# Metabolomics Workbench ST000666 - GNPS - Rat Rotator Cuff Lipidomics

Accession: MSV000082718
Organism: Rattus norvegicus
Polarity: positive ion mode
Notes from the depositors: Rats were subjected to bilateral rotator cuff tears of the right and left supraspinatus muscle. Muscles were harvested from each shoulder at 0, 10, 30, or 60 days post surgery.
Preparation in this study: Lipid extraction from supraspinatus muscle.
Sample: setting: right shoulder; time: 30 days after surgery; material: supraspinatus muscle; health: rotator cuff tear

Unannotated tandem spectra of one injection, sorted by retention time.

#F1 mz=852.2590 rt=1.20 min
184.073:28 544.342:15 550.329:5 568.342:100 616.180:26 852.257:35

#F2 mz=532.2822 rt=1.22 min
354.277:2 385.275:100 434.260:4 448.341:12 473.209:3 478.323:61 526.296:44 526.338:3 526.425:2 532.279:19

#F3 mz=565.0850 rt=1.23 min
195.035:35 329.004:15 371.054:100 385.273:54 448.346:5 478.324:44 515.357:5 526.290:38 532.282:32 532.389:13

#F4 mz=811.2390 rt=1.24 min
498.153:3 557.165:16 558.167:3 616.179:64 617.182:100

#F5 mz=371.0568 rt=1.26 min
195.034:62 228.196:18 317.286:24 335.295:84 336.299:24 349.274:20 352.320:100 353.322:14 366.303:17 371.055:39

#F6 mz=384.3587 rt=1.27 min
59.063:97 335.294:68 336.309:54 337.306:50 352.318:55 354.336:100 370.331:47 371.053:51 372.346:71 384.362:47

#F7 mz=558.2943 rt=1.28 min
162.955:3 337.276:9 361.274:48 442.355:9 483.252:35 494.326:25 499.221:14 502.294:38 542.321:100 558.297:65

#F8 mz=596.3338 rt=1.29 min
184.072:57 361.276:22 483.246:21 499.223:14 502.293:18 507.249:41 542.321:43 558.296:44 566.323:100 596.335:76

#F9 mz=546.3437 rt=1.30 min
184.072:14 185.076:6 186.077:3 424.342:100 546.344:52

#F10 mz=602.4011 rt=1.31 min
184.072:39 185.076:6 186.077:5 424.344:44 528.331:3 544.343:70 546.253:3 546.347:100 546.402:7 602.401:8

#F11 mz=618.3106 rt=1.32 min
184.073:7 500.156:7 502.260:7 544.343:26 546.345:14 558.166:8 558.288:15 559.169:61 602.333:17 618.310:100

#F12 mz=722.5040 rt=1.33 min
184.073:2 502.261:2 558.169:2 558.287:3 559.168:15 618.183:100 618.311:17 705.476:4 722.508:37
